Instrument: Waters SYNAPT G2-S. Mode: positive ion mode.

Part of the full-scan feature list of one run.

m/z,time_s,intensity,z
127.039,285,9.0e2,-
168.044,285,4.7e2,-
139.050,285,4.5e2,-
348.930,287,2.0e3,-
263.073,287,6.0e2,-
241.119,287,5.6e2,-
350.928,287,4.5e2,-
211.069,288,2.2e3,-
332.956,288,1.8e3,-
463.978,288,1.5e3,-
190.024,288,1.2e3,-
267.962,288,1.0e3,-
148.004,288,1.0e3,-
249.025,288,9.2e2,-
380.045,288,5.8e2,-
196.105,288,4.6e2,-
251.138,288,4.6e2,-
187.957,288,4.5e2,-
513.970,289,1.8e3,-
226.045,289,1.7e3,-
841.986,289,1.6e3,-
759.979,289,1.6e3,-
677.977,289,1.4e3,-
321.115,289,1.4e3,-
660.966,289,1.3e3,-
403.048,289,1.2e3,-
567.054,289,9.4e2,-
431.966,289,8.5e2,-
344.985,289,8.4e2,-
397.056,289,7.5e2,-
767.965,289,7.0e2,-
347.035,289,7.0e2,-
218.088,289,6.3e2,-
354.031,289,5.6e2,-
496.960,289,5.5e2,-
203.052,289,5.2e2,-
597.973,289,5.1e2,-
246.095,289,4.9e2,-
830.073,290,2.2e3,-
666.066,290,2.2e3,-
502.061,290,2.2e3,-
748.070,290,1.9e3,-
649.057,290,1.4e3,-
321.046,290,7.4e2,-
791.992,290,6.5e2,1
285.975,290,4.2e2,-
548.071,291,1.2e3,-
709.985,291,1.2e3,-
816.054,291,1.1e3,1
627.980,291,7.5e2,-
842.501,291,7.1e2,-
841.975,291,6.1e2,-
186.052,291,6.1e2,-
400.980,291,5.3e2,-
747.000,291,4.8e2,-
406.049,291,4.1e2,-
160.035,292,2.2e3,-
793.509,292,2.0e3,2
324.040,292,2.0e3,-
570.049,292,1.6e3,-
835.015,292,1.6e3,2
752.511,292,1.2e3,2
734.055,292,1.1e3,-
488.046,292,9.7e2,-
652.051,292,9.0e2,-
785.008,292,8.4e2,-
826.508,292,7.9e2,-
635.043,292,6.4e2,-
553.038,292,5.6e2,-
508.988,292,4.1e2,-
554.155,293,1.7e3,-
472.152,293,1.4e3,-
664.997,293,4.5e2,-
718.159,294,2.1e3,-
636.157,294,1.5e3,-
614.175,294,1.5e3,-
800.164,294,1.5e3,1
532.173,294,1.3e3,-
720.012,294,1.2e3,2
761.515,295,8.6e2,-
772.992,295,7.8e2,2
718.978,295,7.2e2,-
195.024,296,1.5e3,-
605.037,296,1.3e3,-
359.029,296,1.2e3,-
687.040,296,1.0e3,-
636.972,296,7.8e2,2
463.015,296,7.6e2,-
177.013,296,6.7e2,-
800.981,296,5.3e2,2
690.989,296,4.3e2,-
620.970,297,2.2e3,-
538.967,297,1.8e3,-
764.020,297,9.0e2,1
185.030,297,8.3e2,-
813.996,297,8.2e2,2
818.965,297,6.4e2,-
349.035,297,5.9e2,-
299.009,297,5.9e2,-
830.994,297,5.8e2,-
467.162,297,5.2e2,-
736.963,297,5.1e2,-
559.032,297,4.4e2,-
106.997,297,4.2e2,-
602.037,299,2.2e3,-
174.014,299,1.8e3,-
277.998,299,1.6e3,-
338.019,299,1.6e3,-
520.035,299,1.6e3,-
766.043,299,1.5e3,-
666.029,299,1.4e3,-
830.032,299,1.3e3,-
502.024,299,1.3e3,-
684.041,299,1.3e3,-
606.009,299,1.1e3,-
442.004,299,9.8e2,-
366.975,299,9.6e2,-
731.993,299,9.2e2,-
456.964,299,9.1e2,-
374.961,299,8.8e2,-
433.142,299,8.8e2,1
524.007,299,8.3e2,-
690.996,299,5.8e2,-
256.017,299,5.3e2,-
770.014,299,4.2e2,-
128.953,300,2.3e3,-
292.960,300,2.0e3,-
748.032,300,1.7e3,-
584.028,300,1.7e3,1
274.027,300,1.5e3,-
356.030,300,1.5e3,-
848.046,300,1.4e3,-
195.996,300,1.3e3,-
681.019,300,1.3e3,-
162.014,300,9.4e2,-
673.006,300,8.4e2,-
629.049,300,8.3e2,-
531.982,300,7.1e2,-
158.019,300,6.6e2,-
547.047,300,6.4e2,-
313.024,300,5.9e2,-
785.970,300,5.3e2,-
561.059,300,5.3e2,-
286.974,300,4.7e2,-
828.994,300,4.6e2,-
643.068,300,4.5e2,-
450.979,300,4.4e2,-
344.995,301,2.3e3,-
509.000,301,1.7e3,-
591.002,301,1.6e3,-
262.993,301,1.5e3,-
755.011,301,1.4e3,-
331.040,301,1.4e3,-
248.149,301,1.2e3,-
837.010,301,1.0e3,-
233.063,301,1.0e3,-
116.993,301,7.9e2,-
672.994,301,6.2e2,-
710.959,301,5.8e2,-
532.981,301,5.7e2,-
675.046,301,5.3e2,-
201.024,301,4.5e2,-
262.981,301,4.3e2,-
242.051,302,1.7e3,-
120.966,302,1.6e3,-
218.051,302,6.9e2,-
485.008,302,6.2e2,-
800.956,302,5.3e2,-
397.053,302,5.2e2,-
711.049,302,4.4e2,-
649.006,302,4.2e2,-
316.041,302,4.1e2,-
315.003,303,1.1e3,-
150.997,303,1.0e3,-
239.001,303,8.5e2,-
383.040,303,6.6e2,-
321.002,303,6.0e2,-
500.989,303,5.5e2,-
301.038,303,5.4e2,-
406.056,303,4.8e2,-
561.014,303,4.3e2,-
411.162,304,1.8e3,-
141.065,304,8.7e2,-
144.927,304,6.5e2,-
206.041,304,6.3e2,-
136.940,304,5.8e2,-
546.955,304,5.8e2,-
433.117,304,5.4e2,-
276.091,304,5.1e2,-
379.120,304,4.9e2,-
464.950,304,4.9e2,-
300.945,304,4.4e2,-
308.934,304,4.1e2,-
144.048,305,1.3e3,-
333.018,305,8.9e2,-
190.045,305,8.4e2,-
337.090,305,8.0e2,-
248.097,305,6.3e2,-
411.136,305,5.7e2,-
227.128,305,4.2e2,-
204.134,306,1.9e3,-
251.136,306,1.0e3,-
325.138,306,7.7e2,-
269.074,306,7.1e2,-
263.137,306,6.5e2,-
299.012,306,6.3e2,-
220.068,306,5.2e2,-
267.111,306,5.0e2,-
181.008,306,4.2e2,-
262.077,307,9.2e2,-
247.091,307,7.3e2,-
235.009,307,7.2e2,-
226.116,307,5.7e2,-
373.050,307,4.9e2,-
187.045,308,1.5e3,-
341.026,308,1.2e3,-
258.132,308,6.1e2,-
221.003,308,5.3e2,-
197.053,308,4.7e2,-
199.021,308,4.6e2,-
378.982,308,4.4e2,-
223.057,308,4.1e2,-
184.037,309,2.3e3,-
382.050,309,2.2e3,1
303.071,309,2.2e3,1
240.095,309,1.1e3,-
262.037,309,1.1e3,-
341.029,309,1.0e3,-
216.032,309,9.9e2,-
113.023,309,8.9e2,-
276.146,309,5.0e2,-
134.019,309,5.0e2,-
114.055,309,4.2e2,-
177.025,311,1.2e3,-
398.024,311,1.1e3,1
311.037,311,9.8e2,-
181.037,311,7.9e2,-
183.074,311,6.0e2,-
236.149,311,5.3e2,-
201.074,311,4.7e2,-
348.995,311,4.6e2,-
111.055,312,9.0e2,-
186.087,312,7.3e2,-
245.148,312,5.6e2,-
155.043,312,5.5e2,-
174.087,312,5.2e2,-
276.143,312,4.4e2,-
157.060,313,1.2e3,-
132.102,313,7.6e2,-
192.999,313,6.0e2,-
166.066,313,5.9e2,-
307.138,313,5.7e2,-
203.019,313,5.2e2,-
123.055,314,1.9e3,-
227.103,314,4.2e2,-
254.111,315,1.0e3,-
309.096,316,1.5e3,-
252.065,316,1.1e3,-
349.114,316,4.2e2,-
146.118,317,9.8e2,-
269.111,317,9.3e2,-
146.081,317,8.1e2,-
333.141,317,7.3e2,-
293.121,318,2.1e3,1
166.097,318,8.2e2,-
186.106,318,7.0e2,-
229.129,318,6.4e2,-
230.097,318,6.1e2,-
100.075,318,5.7e2,-
174.124,318,4.8e2,-
387.160,318,4.6e2,-
365.045,318,4.1e2,-
705.379,319,1.7e3,1
261.123,319,1.5e3,-
249.025,319,1.2e3,-
227.043,319,8.6e2,-
194.042,319,7.9e2,-
212.071,319,6.0e2,-
475.111,319,4.8e2,-
264.998,319,4.4e2,-
239.138,320,1.1e3,-
269.114,320,4.9e2,-
199.068,320,4.6e2,-
381.018,320,4.4e2,-
221.128,321,1.1e3,-
290.123,321,7.2e2,-
240.053,322,1.8e3,-
343.063,322,1.1e3,-
262.127,322,5.7e2,-
222.043,322,5.0e2,-
134.096,322,4.7e2,-
246.159,322,4.5e2,-
110.071,323,2.1e3,1
304.165,323,1.7e3,1
361.365,323,6.4e2,-
306.049,323,5.9e2,-
120.011,323,5.7e2,-
152.082,325,1.5e3,-
156.077,325,1.4e3,-
239.139,325,8.0e2,-
180.076,325,7.2e2,-
220.068,325,7.0e2,-
279.170,325,6.6e2,-
203.019,325,4.8e2,-
307.064,325,4.4e2,-
153.041,326,1.0e3,-
238.074,326,9.5e2,-
209.128,326,7.1e2,-
270.065,326,4.6e2,-
125.071,326,4.5e2,-
192.068,327,5.6e2,-
252.159,327,5.5e2,-
326.090,328,6.1e2,-
303.113,328,4.2e2,-
215.139,329,1.9e3,1
413.123,329,9.8e2,1
200.103,329,8.8e2,-
280.165,329,6.4e2,-
214.119,329,5.4e2,-
272.075,329,4.3e2,1
325.089,330,1.6e3,-
190.118,330,1.3e3,-
155.081,330,1.1e3,-
398.023,330,8.5e2,1
298.091,330,7.7e2,-
282.180,330,5.7e2,-
292.085,330,5.4e2,-
224.091,330,5.0e2,-
200.011,331,1.1e3,-
159.029,331,6.6e2,-
204.070,331,6.1e2,-
185.092,331,6.0e2,-
127.050,331,5.9e2,-
240.095,332,2.0e3,1
283.140,332,1.8e3,-
285.155,332,1.8e3,-
297.144,332,8.3e2,-
241.129,332,6.0e2,-
197.054,332,4.9e2,-
269.123,332,4.4e2,-
256.070,333,8.3e2,-
155.043,333,5.4e2,-
196.097,333,4.2e2,-
158.118,333,4.2e2,-
307.099,334,6.1e2,-
262.129,334,6.1e2,-
263.139,334,5.3e2,-
203.139,334,4.5e2,-
335.095,334,4.3e2,-
368.036,335,4.4e2,-
113.023,336,1.6e3,-
311.037,336,1.0e3,-
166.097,336,6.4e2,-
229.130,337,8.1e2,-
104.042,337,6.5e2,-
253.128,337,6.4e2,-
348.992,337,5.3e2,-
327.012,337,5.2e2,-
170.033,338,4.7e2,-
447.091,339,7.3e2,-
143.034,339,6.4e2,-
154.059,341,5.5e2,-
334.177,343,5.4e2,-
239.139,343,5.3e2,-
306.048,344,6.7e2,-
279.092,344,5.8e2,-
134.097,344,4.4e2,-
112.051,345,6.0e2,-
128.071,345,5.4e2,-
145.049,345,4.6e2,-
325.089,347,1.5e3,-
326.088,347,9.2e2,1
204.069,347,6.4e2,-
592.295,349,9.5e2,-
298.092,349,7.1e2,-
265.155,349,6.8e2,-
269.124,349,6.0e2,-
115.051,350,4.3e2,-
189.087,351,1.6e3,-
136.048,351,7.2e2,-
323.216,351,5.1e2,-
263.146,352,2.1e3,-
346.054,352,1.3e3,-
114.066,352,1.2e3,-
154.134,352,8.4e2,-
133.073,352,4.9e2,-
264.154,352,4.1e2,-
264.159,354,7.0e2,-
461.263,354,4.6e2,-
244.129,355,9.9e2,-
319.126,355,8.9e2,-
198.123,355,8.5e2,-
335.100,355,6.4e2,-
132.102,355,5.2e2,-
284.331,357,7.1e2,-
109.076,357,6.6e2,-
152.070,357,5.4e2,-
332.134,357,4.9e2,-
291.156,357,4.5e2,-
120.066,358,8.2e2,-
